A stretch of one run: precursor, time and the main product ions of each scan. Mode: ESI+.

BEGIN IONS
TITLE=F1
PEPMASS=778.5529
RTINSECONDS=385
87.0376 56
99.0734 27
101.0922 28
108.0812 43
115.0712 48
117.0867 100
137.1014 23
157.1177 26
166.1272 20
175.1308 71
195.1454 31
204.1508 28
233.1722 64
291.2165 41
END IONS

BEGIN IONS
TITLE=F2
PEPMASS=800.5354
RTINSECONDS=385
117.0860 45
175.1289 36
186.1214 56
215.1418 56
233.1736 40
244.1638 40
273.1853 50
302.2059 39
389.2532 34
447.2930 45
505.3286 35
563.3774 43
621.4170 56
800.5369 100
END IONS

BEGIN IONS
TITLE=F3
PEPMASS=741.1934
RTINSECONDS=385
99.0761 23
108.0824 20
117.0855 29
166.1265 19
175.1301 51
233.1719 25
281.0520 20
299.0592 100
355.0698 29
359.0219 21
415.0377 29
429.0943 28
467.3093 18
503.1000 23
END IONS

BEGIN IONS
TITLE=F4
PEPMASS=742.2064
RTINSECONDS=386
87.0365 39
108.0789 48
117.0847 69
157.1204 46
159.1371 34
175.1298 100
233.1773 71
262.2486 53
291.2139 41
299.0576 74
300.0623 31
429.0880 40
724.5775 34
739.5886 29
END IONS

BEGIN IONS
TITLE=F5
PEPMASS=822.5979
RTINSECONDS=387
99.0754 20
108.0811 43
115.0702 42
117.0857 75
137.1021 28
166.1243 35
173.1124 23
175.1291 100
204.1519 30
233.1733 79
262.1959 36
291.2130 29
320.2329 26
349.2594 26
END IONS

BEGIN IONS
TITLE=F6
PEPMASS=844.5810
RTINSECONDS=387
117.0863 6
175.1308 4
186.1213 4
233.1771 3
447.2871 3
737.5157 3
841.6002 5
841.8959 3
842.1031 2
842.2354 3
842.6036 8
842.6584 4
843.0770 5
844.5801 100
END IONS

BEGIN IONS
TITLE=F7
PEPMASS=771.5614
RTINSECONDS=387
117.0877 4
133.0786 4
157.1189 4
175.1290 6
233.1780 4
244.1722 3
309.2426 5
506.3422 4
679.4621 4
767.5941 4
769.5371 4
769.6243 7
769.6732 9
771.5573 100
END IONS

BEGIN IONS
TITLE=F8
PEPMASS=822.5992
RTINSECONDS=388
99.0753 24
101.0898 26
108.0800 29
115.0693 30
117.0855 85
137.1030 29
157.1182 23
166.1247 40
175.1300 88
204.1500 40
233.1721 100
262.1954 41
291.2144 50
320.2356 21
END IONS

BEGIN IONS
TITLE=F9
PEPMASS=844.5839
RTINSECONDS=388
117.0853 3
175.1313 2
177.1165 2
186.1207 3
215.1422 2
273.1864 3
365.1336 2
621.4144 3
737.4979 2
841.5841 2
841.9105 3
842.1042 7
842.5948 11
844.5803 100
END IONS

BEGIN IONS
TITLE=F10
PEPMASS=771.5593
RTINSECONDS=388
108.0794 4
117.0861 7
156.0900 3
166.1232 4
173.1227 4
175.1293 5
233.1740 4
302.2057 6
737.5217 6
768.5875 4
769.5566 9
769.6134 9
769.6712 8
771.5594 100
END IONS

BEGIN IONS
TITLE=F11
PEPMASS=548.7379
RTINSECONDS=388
99.0745 48
108.0804 76
115.0700 25
117.0872 84
137.1010 46
157.1170 36
166.1265 36
175.1313 100
176.1329 22
233.1707 49
291.2110 21
337.1016 14
425.3126 14
483.3540 16
END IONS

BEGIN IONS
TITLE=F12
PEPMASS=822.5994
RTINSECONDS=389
99.0750 26
101.0899 23
108.0804 37
115.0704 35
117.0861 72
137.1020 41
157.1187 26
166.1237 28
175.1307 100
204.1516 47
233.1728 100
262.1941 55
291.2169 46
320.2365 21
END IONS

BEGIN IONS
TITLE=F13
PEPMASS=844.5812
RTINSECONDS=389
175.1289 2
231.1583 1
273.1882 1
331.2215 1
389.2554 1
447.2936 2
505.3434 2
563.3754 2
679.4625 1
841.1057 1
841.5842 4
842.1105 5
842.5983 5
844.5805 100
END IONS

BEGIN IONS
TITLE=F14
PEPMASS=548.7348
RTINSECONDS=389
87.0377 25
99.0732 15
101.0902 19
108.0792 51
115.0708 23
117.0874 95
137.1032 37
157.1183 29
166.1242 43
175.1304 100
204.1496 13
233.1755 30
291.2169 13
425.3106 13
END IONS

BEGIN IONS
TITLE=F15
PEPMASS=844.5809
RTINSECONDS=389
99.0743 1
117.0852 2
186.1203 1
244.1624 1
273.1882 2
302.2065 1
505.3416 1
621.4180 1
679.4670 1
841.1013 1
841.6041 2
842.1047 9
842.5992 7
844.5810 100
END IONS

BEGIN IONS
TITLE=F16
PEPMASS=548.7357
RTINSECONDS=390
87.0391 22
97.0593 12
99.0738 16
108.0802 100
115.0708 25
117.0863 93
137.1021 42
157.1181 13
166.1259 12
175.1283 95
233.1737 29
309.2269 13
426.3157 12
483.3497 11
END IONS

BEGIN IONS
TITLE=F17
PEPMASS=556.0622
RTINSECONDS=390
87.0368 30
99.0778 30
108.0795 81
115.0706 26
117.0848 100
137.0996 33
157.1013 27
166.1242 40
175.1296 63
186.1201 31
195.1471 43
215.1465 59
233.1724 40
505.3394 31
END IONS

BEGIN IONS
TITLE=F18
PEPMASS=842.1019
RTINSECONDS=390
117.0868 28
157.1192 25
175.1297 28
186.1199 25
233.1727 24
389.2547 27
447.2970 28
505.3384 37
621.4127 34
679.4559 19
737.5000 29
795.5321 19
839.6606 25
842.1042 100
END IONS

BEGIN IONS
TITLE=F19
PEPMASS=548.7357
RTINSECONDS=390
87.0375 17
99.0741 27
108.0804 88
115.0690 21
117.0858 100
137.1022 57
157.1161 12
166.1257 25
175.1301 71
176.1330 11
204.1512 12
233.1729 38
291.2132 22
367.2670 15
END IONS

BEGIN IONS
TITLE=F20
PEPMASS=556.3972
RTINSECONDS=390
99.0754 32
108.0816 85
115.0707 29
117.0862 100
137.1024 59
157.1199 46
166.1231 39
175.1315 48
186.1200 34
215.1434 32
233.1735 42
273.1856 33
389.2552 31
447.2928 39
END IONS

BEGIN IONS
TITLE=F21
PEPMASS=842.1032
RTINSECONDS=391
117.0859 25
157.1179 27
175.1277 25
186.1222 23
233.1729 20
244.1636 23
389.2481 18
505.3300 23
621.4251 33
679.4606 37
680.4688 19
737.5012 27
839.6630 24
842.1027 100
END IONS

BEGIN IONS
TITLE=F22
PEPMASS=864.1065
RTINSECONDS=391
117.0846 68
157.1163 62
186.1228 74
233.1729 88
244.1621 70
273.1878 100
302.2070 88
331.2318 65
360.2484 76
389.2692 61
447.2931 68
621.4191 53
737.5079 52
833.5938 50
END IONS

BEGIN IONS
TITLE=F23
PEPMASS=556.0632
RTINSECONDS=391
81.0241 18
87.0384 22
99.0750 18
108.0805 100
115.0680 19
117.0861 70
137.1026 40
166.1255 33
175.1302 44
195.1451 28
215.1479 36
224.1663 19
233.1729 34
447.2910 25
END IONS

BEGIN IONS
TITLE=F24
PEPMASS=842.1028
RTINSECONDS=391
117.0871 14
157.1028 15
157.1144 18
175.1292 29
235.1580 15
389.2599 15
447.2971 18
505.3388 22
563.3813 20
621.4174 29
679.4633 22
737.4939 22
839.6497 29
842.1069 100
END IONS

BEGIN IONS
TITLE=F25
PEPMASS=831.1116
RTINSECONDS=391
117.0860 53
175.1301 52
186.1217 94
215.1438 69
233.1721 48
244.1642 76
273.1863 80
302.2065 55
447.2929 55
505.3361 46
563.3754 49
621.4184 50
679.4629 42
829.5565 100
END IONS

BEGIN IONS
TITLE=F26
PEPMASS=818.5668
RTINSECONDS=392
99.0752 33
101.0900 32
108.0801 43
115.0698 34
117.0857 73
137.1030 37
157.1195 34
166.1243 42
175.1301 86
195.1460 30
204.1517 41
233.1724 100
262.1963 49
291.2156 48
END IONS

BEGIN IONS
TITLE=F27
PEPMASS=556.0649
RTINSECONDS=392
87.0382 27
99.0748 20
108.0800 100
117.0861 69
137.1019 49
157.1186 28
166.1248 35
175.1300 41
195.1457 40
195.8018 18
215.1467 28
233.1713 58
389.2533 20
447.2864 19
END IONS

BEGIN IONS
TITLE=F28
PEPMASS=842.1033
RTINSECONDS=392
157.1200 20
186.1223 21
233.1720 15
302.2060 16
389.2479 15
447.2944 32
505.3352 26
563.3722 17
621.4260 21
679.4497 19
737.4987 19
795.5321 18
839.6627 19
842.1032 100
END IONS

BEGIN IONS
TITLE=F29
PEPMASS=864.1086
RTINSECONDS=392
117.0871 42
175.1308 49
186.1204 55
215.1429 51
244.1653 100
273.1850 56
302.2081 63
331.2293 42
389.2552 38
447.2916 64
505.3371 55
563.3804 47
621.4180 45
679.4654 55
END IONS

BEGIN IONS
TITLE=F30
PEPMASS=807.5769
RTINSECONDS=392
87.0377 99
99.0770 35
101.0902 49
108.0804 84
115.0710 43
117.0860 91
157.1203 42
159.1354 27
166.1227 58
175.1289 100
204.1535 24
215.1626 23
233.1723 82
291.2165 41
END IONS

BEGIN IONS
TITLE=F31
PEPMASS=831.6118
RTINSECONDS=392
117.0858 62
175.1290 65
186.1210 98
215.1427 85
244.1649 75
273.1851 90
302.2076 61
331.2273 53
447.2940 71
505.3345 55
563.3771 63
621.4174 58
829.5592 97
830.0596 100
END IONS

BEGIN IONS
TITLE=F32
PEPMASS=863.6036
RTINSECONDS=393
117.0855 43
175.1285 62
186.1211 64
215.1430 46
233.1721 39
244.1641 67
273.1843 100
302.2075 76
331.2250 48
360.2478 42
389.2613 37
563.3782 38
679.4639 36
833.5964 43
END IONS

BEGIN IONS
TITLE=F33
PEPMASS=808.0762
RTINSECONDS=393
87.0397 27
99.0762 21
101.0903 39
108.0811 20
115.0698 29
117.0854 100
137.1043 29
157.1198 28
166.1245 40
175.1302 97
204.1549 22
215.1599 18
233.1732 69
291.2120 29
END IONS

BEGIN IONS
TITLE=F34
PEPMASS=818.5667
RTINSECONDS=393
87.0381 23
99.0747 23
108.0807 47
115.0707 37
117.0860 76
137.1033 55
157.1190 31
166.1251 42
175.1297 100
195.1462 23
204.1523 46
233.1735 80
262.1961 39
291.2159 45
END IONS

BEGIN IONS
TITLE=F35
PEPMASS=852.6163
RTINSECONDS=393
101.0899 44
115.0704 38
117.0869 65
137.1028 37
157.1200 39
166.1239 25
175.1293 86
195.1463 27
204.1503 52
233.1706 91
262.1941 65
291.2182 100
349.2537 50
483.3559 25
END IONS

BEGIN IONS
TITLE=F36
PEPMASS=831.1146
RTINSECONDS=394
117.0860 70
175.1296 54
186.1216 92
215.1427 99
233.1728 52
244.1637 96
273.1869 100
302.2070 72
447.2937 71
505.3341 62
563.3750 66
621.4195 62
679.4606 72
829.5577 85
END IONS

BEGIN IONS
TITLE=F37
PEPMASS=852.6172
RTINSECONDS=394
87.0387 24
99.0744 33
115.0714 28
117.0866 69
137.1032 51
159.1307 26
166.1262 36
175.1292 100
204.1461 38
233.1744 54
262.1941 28
291.2125 74
349.2571 44
851.0607 42
END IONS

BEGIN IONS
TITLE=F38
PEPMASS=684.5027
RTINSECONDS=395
99.0742 21
108.0821 46
115.0739 32
117.0847 100
137.1032 39
166.1231 23
175.1298 55
195.1468 17
233.1776 33
291.2142 33
337.1020 21
338.1049 17
365.1398 20
366.1367 27
END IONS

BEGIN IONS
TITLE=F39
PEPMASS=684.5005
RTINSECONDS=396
87.0382 27
99.0752 23
108.0826 27
115.0693 46
117.0872 100
137.1006 33
166.1226 23
175.1293 53
233.1746 47
291.2171 19
338.1093 17
365.1323 25
366.1440 23
367.1420 20
END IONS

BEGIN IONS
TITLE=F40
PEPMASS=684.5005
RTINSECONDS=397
87.0382 14
108.0807 46
115.0710 30
117.0873 100
137.1046 41
157.1184 19
166.1258 27
175.1310 77
195.1483 16
204.1501 15
233.1741 40
234.1784 15
291.2191 21
365.1355 13
END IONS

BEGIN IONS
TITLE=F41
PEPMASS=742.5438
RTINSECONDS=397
87.0391 17
99.0740 26
101.0916 13
108.0816 30
115.0688 32
117.0870 83
137.1025 18
166.1229 18
175.1302 100
195.1453 16
233.1733 73
291.2153 13
349.2567 13
739.5773 13
END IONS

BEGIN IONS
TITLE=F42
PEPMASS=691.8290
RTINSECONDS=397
87.0378 32
99.0733 27
108.0799 95
115.0696 31
117.0853 75
137.1026 100
157.1220 28
175.1307 88
204.1519 28
233.1753 72
234.8343 29
244.1666 38
389.2530 41
447.2939 34
END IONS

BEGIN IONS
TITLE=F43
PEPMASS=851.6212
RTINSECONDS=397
101.0900 22
108.0805 28
117.0856 100
137.1027 26
157.1168 28
166.1243 22
175.1306 71
204.1519 20
233.1721 71
262.1951 34
291.2176 40
320.2380 36
349.2552 28
483.3539 17
END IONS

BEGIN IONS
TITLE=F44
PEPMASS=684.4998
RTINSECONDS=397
87.0393 19
108.0809 38
115.0695 34
117.0864 100
137.1008 51
157.1199 15
166.1226 25
175.1288 62
204.1471 10
233.1751 51
234.1797 23
291.2164 23
338.1101 13
365.1341 15
END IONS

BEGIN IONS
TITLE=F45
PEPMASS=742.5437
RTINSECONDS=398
99.0753 21
108.0802 31
115.0706 28
117.0860 100
137.1031 30
157.1160 19
166.1240 22
175.1306 68
195.1485 13
204.1512 9
233.1737 54
234.1762 13
291.2120 24
349.2501 11
END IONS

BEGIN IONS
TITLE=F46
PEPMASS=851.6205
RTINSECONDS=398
99.0746 32
101.0898 40
108.0800 36
115.0698 34
117.0858 75
137.1024 23
157.1188 32
166.1247 29
175.1297 100
204.1523 42
233.1730 98
262.1965 41
291.2144 55
407.2986 22
END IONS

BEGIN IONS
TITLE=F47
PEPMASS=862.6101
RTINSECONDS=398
115.0711 60
117.0863 100
185.1106 49
215.1450 70
233.1708 50
244.1636 61
273.1856 78
387.2353 53
447.2927 50
621.4165 58
679.4633 57
737.5046 51
858.5761 87
859.0776 94
END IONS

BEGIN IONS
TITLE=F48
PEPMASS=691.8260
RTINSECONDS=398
87.0386 47
99.0742 58
108.0818 100
115.0686 62
117.0860 57
137.1026 57
157.1196 41
166.1253 52
175.1301 76
186.1183 41
195.8011 42
215.1413 49
233.1706 76
273.1906 39
END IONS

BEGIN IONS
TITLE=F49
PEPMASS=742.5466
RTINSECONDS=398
99.0742 20
101.0901 21
108.0793 36
115.0709 33
117.0857 100
118.0900 16
137.1025 32
166.1259 36
175.1306 100
195.1448 16
233.1727 55
262.1939 15
291.2136 32
483.3524 16
END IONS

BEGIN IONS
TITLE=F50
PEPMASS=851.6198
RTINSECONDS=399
87.0381 23
99.0749 25
101.0907 34
108.0808 24
115.0702 40
117.0860 64
137.1030 24
157.1191 46
175.1298 97
204.1518 40
233.1738 100
262.1944 48
291.2157 57
349.2579 26
END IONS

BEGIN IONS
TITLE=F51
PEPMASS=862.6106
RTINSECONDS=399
99.0747 46
117.0870 69
175.1300 51
186.1199 57
215.1421 76
233.1710 62
244.1644 54
273.1856 62
447.2946 46
563.3750 50
621.4171 48
858.5829 71
859.0794 100
859.5831 56
END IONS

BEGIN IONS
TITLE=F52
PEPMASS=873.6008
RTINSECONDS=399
115.0712 2
117.0853 4
175.1310 2
186.1202 4
233.1735 2
244.1639 2
273.1811 2
331.2298 2
505.3327 3
737.5060 2
869.6693 2
871.1214 4
871.6201 6
873.6014 100
END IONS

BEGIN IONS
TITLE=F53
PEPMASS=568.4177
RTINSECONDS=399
87.0374 30
99.0747 22
101.0895 15
108.0807 67
117.0858 100
137.1041 68
157.1205 17
166.1272 15
175.1318 63
233.1732 30
291.2180 14
485.3836 43
486.3836 23
565.5649 14
END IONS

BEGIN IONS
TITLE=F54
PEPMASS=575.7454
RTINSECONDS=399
108.0803 54
115.0719 50
117.0860 100
137.1039 41
166.1252 41
185.1116 33
186.1193 38
195.8027 48
224.1691 28
233.1716 34
261.1114 33
337.1038 41
389.2582 25
505.3345 44
END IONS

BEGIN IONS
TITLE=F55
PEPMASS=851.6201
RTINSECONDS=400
99.0750 27
101.0904 20
108.0806 33
115.0708 29
117.0862 67
137.1031 35
157.1174 23
166.1250 31
175.1298 87
204.1507 44
233.1725 100
262.1944 41
291.2157 57
320.2370 19
END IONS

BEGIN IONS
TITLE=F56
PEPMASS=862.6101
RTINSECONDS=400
117.0854 54
175.1300 59
186.1202 48
233.1727 43
244.1639 61
273.1862 73
302.2061 53
447.2940 48
563.3798 48
621.4180 45
679.4603 44
858.5812 70
859.0797 100
859.5854 41
END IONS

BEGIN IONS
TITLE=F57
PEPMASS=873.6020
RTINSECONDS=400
175.1293 1
215.1449 2
273.1887 2
389.2544 2
447.2909 2
563.3798 1
621.4196 1
737.4963 1
795.5458 2
870.1324 2
870.6187 2
871.1231 9
871.6265 9
873.6015 100
END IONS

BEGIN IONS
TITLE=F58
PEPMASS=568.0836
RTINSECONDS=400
87.0367 13
101.0905 12
108.0801 87
115.0707 26
117.0864 100
137.1036 42
166.1260 23
175.1290 53
233.1729 32
291.2183 10
367.2680 10
425.3104 19
485.3839 28
486.3881 10
END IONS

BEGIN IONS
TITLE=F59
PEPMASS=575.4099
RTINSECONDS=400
108.0815 100
115.0686 41
117.0860 80
137.1008 93
157.1163 51
166.1259 71
175.1318 69
186.1190 41
195.1447 56
195.8009 53
215.1441 58
233.1692 45
273.1810 34
337.1051 56
END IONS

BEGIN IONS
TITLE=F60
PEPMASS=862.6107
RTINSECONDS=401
99.0748 48
117.0863 62
157.1185 49
175.1300 81
186.1214 77
215.1429 92
244.1644 72
273.1854 97
302.2069 92
331.2245 55
621.4182 53
858.5776 81
859.0793 100
859.5808 64
END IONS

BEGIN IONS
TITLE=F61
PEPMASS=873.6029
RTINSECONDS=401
186.1207 1
215.1411 2
233.1730 1
244.1584 1
447.2922 3
505.3333 2
563.3743 2
621.4194 3
679.4581 2
870.1137 1
870.6135 2
871.1230 6
871.6241 7
873.6019 100
END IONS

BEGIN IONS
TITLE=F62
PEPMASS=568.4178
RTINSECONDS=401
87.0390 18
99.0736 23
108.0804 78
115.0704 25
117.0863 100
137.1021 80
157.1185 24
166.1248 21
175.1306 57
195.1493 13
233.1724 54
291.2159 21
485.3810 35
486.3869 29
END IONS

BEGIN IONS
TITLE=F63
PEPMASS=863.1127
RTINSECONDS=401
117.0858 66
175.1293 71
186.1214 82
215.1423 72
244.1638 100
273.1855 87
302.2062 72
331.2243 46
389.2602 46
447.2948 55
505.3378 58
679.4586 48
859.0797 50
859.5827 48
END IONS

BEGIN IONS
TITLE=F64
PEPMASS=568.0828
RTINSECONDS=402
87.0378 21
99.0755 31
108.0805 79
115.0701 28
117.0858 100
118.0905 13
137.1021 44
157.1179 21
166.1239 30
175.1297 82
195.1469 12
204.1515 14
233.1734 40
485.3827 14
END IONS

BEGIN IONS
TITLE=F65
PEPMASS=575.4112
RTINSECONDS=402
81.0242 37
87.0394 54
108.0810 100
115.0716 29
117.0856 95
137.1027 62
157.1175 59
166.1240 62
175.1285 77
186.1210 46
195.1448 37
215.1398 33
233.1727 76
389.2530 44
END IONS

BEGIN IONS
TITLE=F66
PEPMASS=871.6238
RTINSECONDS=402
99.0755 28
186.1221 26
215.1435 25
244.1629 26
273.1842 25
389.2481 21
447.2948 47
505.3438 33
563.3804 29
621.4167 32
679.4569 25
737.4981 33
795.5483 33
871.6290 100
END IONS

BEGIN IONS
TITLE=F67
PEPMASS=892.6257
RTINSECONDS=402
117.0866 92
157.1185 61
175.1287 100
186.1220 93
215.1442 65
233.1715 73
273.1872 69
302.2068 81
360.2464 58
389.2507 62
505.3412 71
621.4153 59
737.4973 67
889.6484 88
END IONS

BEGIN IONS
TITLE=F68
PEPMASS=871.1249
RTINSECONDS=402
157.1197 15
175.1293 18
186.1216 24
273.1859 27
447.2935 18
505.3311 24
563.3760 21
621.4164 28
679.4562 23
680.4584 15
737.5013 22
795.5419 16
853.5891 16
871.1228 100
END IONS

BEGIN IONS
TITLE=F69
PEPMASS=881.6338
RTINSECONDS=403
101.0929 32
108.0802 49
115.0696 46
117.0877 49
157.1185 51
159.1321 28
175.1284 77
204.1532 38
233.1735 83
262.1953 51
291.2158 100
320.2352 43
349.2581 41
880.0905 31
END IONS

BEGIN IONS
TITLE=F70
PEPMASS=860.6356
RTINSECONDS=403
117.0869 63
175.1303 72
186.1215 100
215.1429 86
233.1740 49
244.1632 90
273.1850 81
302.2068 58
447.2946 48
505.3345 53
563.3773 50
621.4200 47
858.5779 80
859.0782 60
END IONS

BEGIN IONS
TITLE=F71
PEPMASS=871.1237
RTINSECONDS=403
175.1308 17
215.1411 12
244.1663 10
302.2057 13
331.2282 15
389.2509 14
447.2914 16
505.3367 29
563.3762 15
621.4155 16
679.4640 22
737.4968 15
795.5408 10
871.1254 100
END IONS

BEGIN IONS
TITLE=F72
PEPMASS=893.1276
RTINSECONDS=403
117.0880 67
186.1212 84
215.1428 98
233.1714 57
244.1647 96
273.1866 100
302.2038 83
331.2282 61
389.2519 71
447.2957 70
563.3782 96
621.4185 72
679.4573 65
737.5024 64
END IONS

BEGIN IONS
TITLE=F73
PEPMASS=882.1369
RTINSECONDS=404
99.0733 25
101.0899 26
108.0800 29
115.0708 31
117.0847 60
166.1224 30
175.1309 100
204.1534 23
233.1734 94
262.1944 34
291.2162 57
320.2359 23
880.0798 33
880.5883 27
END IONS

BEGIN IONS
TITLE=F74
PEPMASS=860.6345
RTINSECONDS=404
117.0858 84
175.1304 78
186.1209 93
215.1438 80
244.1641 84
273.1860 100
302.2056 82
505.3351 77
563.3747 82
621.4164 86
679.4633 85
737.5019 79
858.5786 86
859.0801 76
END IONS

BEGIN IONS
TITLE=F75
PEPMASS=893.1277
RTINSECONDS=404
117.0853 50
175.1300 66
186.1211 52
215.1407 57
233.1713 49
244.1646 54
273.1862 80
302.2064 100
389.2662 61
447.3045 45
621.4160 33
737.5081 35
862.6102 42
863.1147 41
END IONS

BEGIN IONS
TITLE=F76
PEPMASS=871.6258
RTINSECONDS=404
99.0760 26
117.0860 26
175.1310 33
186.1203 16
215.1478 19
389.2518 18
447.2925 29
505.3318 30
563.3773 25
621.4151 22
679.4589 35
737.4978 24
795.5437 37
871.6268 100
END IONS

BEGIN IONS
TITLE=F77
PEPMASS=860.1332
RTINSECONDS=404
117.0862 64
175.1292 64
186.1210 81
215.1432 94
233.1728 66
244.1646 95
273.1853 100
302.2062 69
447.2997 54
505.3373 60
563.3784 63
621.4230 67
679.4600 72
858.5784 49
END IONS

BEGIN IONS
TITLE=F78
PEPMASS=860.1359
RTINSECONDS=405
101.0903 39
117.0864 61
175.1291 47
186.1215 65
215.1425 70
233.1730 39
244.1637 100
273.1854 83
302.2063 43
331.2264 43
447.2932 44
563.3773 41
621.4181 47
679.4592 38
END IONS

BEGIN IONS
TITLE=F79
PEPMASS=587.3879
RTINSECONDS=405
117.0859 71
155.0779 44
157.1175 46
174.0664 45
175.1311 53
193.7726 49
194.1059 41
194.7678 59
203.0882 47
233.1794 46
261.1337 58
290.1570 49
357.2028 73
558.0140 100
END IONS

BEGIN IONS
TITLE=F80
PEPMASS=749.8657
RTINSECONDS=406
99.0730 38
108.0802 37
117.0857 100
137.1019 50
159.1348 26
166.1221 71
175.1290 83
195.1434 36
215.1467 60
233.1749 64
291.2138 37
447.2970 36
563.3729 27
621.4194 35
END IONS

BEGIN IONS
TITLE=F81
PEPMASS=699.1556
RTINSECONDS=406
99.0744 81
108.0794 57
117.0861 62
157.1207 64
175.1314 79
186.1186 73
283.2614 57
325.2192 60
389.2475 82
409.2624 75
438.2818 100
496.3297 58
525.3459 69
617.4634 61
END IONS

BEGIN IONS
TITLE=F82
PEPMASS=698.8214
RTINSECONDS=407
117.0860 100
175.1302 39
186.1195 39
232.1136 37
233.1721 43
247.8316 61
380.2471 67
409.7760 39
438.2921 41
438.7891 54
447.2922 53
467.8128 44
525.3499 40
617.4659 61
END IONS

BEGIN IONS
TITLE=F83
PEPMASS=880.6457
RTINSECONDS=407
101.0894 30
108.0812 21
115.0698 36
117.0864 78
137.1016 71
157.1124 24
166.1227 25
175.1288 100
195.1463 26
233.1729 58
262.1963 35
291.2155 55
320.2360 19
349.2575 21
END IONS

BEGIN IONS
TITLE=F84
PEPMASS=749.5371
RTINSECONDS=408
101.0896 31
108.0802 61
115.0703 30
117.0864 100
137.1030 34
157.1179 33
166.1247 70
175.1303 95
195.1478 41
215.1464 30
233.1726 45
244.1622 28
447.2845 32
505.3335 34
END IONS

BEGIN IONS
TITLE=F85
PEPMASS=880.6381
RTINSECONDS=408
87.0381 25
108.0817 40
115.0698 46
117.0859 73
137.1023 30
157.1204 24
175.1303 100
195.1468 27
233.1749 61
262.1934 51
291.2156 44
320.2329 27
349.2546 25
483.3507 26
END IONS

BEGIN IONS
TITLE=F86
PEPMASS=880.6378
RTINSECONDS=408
99.0743 21
101.0893 28
108.0810 30
115.0716 24
117.0865 71
137.0996 24
157.1179 38
166.1223 22
175.1297 95
233.1731 100
262.1938 46
291.2148 51
291.7173 22
320.2347 23
END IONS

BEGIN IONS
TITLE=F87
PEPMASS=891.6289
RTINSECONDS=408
115.0691 64
117.0877 75
157.1190 61
175.1283 68
186.1205 59
233.1733 68
244.1659 75
273.1848 60
355.0683 88
503.3095 55
563.3771 65
887.6302 100
888.0973 93
888.6052 75
END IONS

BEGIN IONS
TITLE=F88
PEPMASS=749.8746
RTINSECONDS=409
99.0728 28
108.0805 45
115.0693 22
117.0861 100
137.1018 39
157.1174 30
166.1245 23
175.1289 49
186.1226 29
195.1465 21
215.1464 49
224.1676 21
233.1726 62
291.2175 28
END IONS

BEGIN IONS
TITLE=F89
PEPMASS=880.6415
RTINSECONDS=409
99.0741 36
101.0887 27
108.0795 28
115.0709 47
117.0864 77
137.1030 30
157.1198 32
166.1248 28
175.1305 100
204.1512 41
233.1728 98
262.1945 49
291.2151 44
291.7197 26
END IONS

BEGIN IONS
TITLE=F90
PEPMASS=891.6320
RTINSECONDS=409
117.0859 65
175.1294 45
186.1221 38
233.1730 41
244.1645 49
273.1874 37
302.2074 50
331.2242 34
355.0683 49
621.4209 56
737.4965 35
887.6033 100
888.1011 98
888.6096 49
END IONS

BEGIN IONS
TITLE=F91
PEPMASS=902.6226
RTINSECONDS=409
117.0879 3
244.1665 5
389.2510 3
505.3254 6
621.4164 5
622.4426 3
679.4503 3
795.5383 3
891.6249 3
899.1466 4
899.6348 4
900.1351 10
900.6481 9
902.6227 100
END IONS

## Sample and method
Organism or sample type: Homo sapiens
MS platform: maXis
Sample: material: skin; clinical group: healthy
Dataset: DrugMetabolism
Accession: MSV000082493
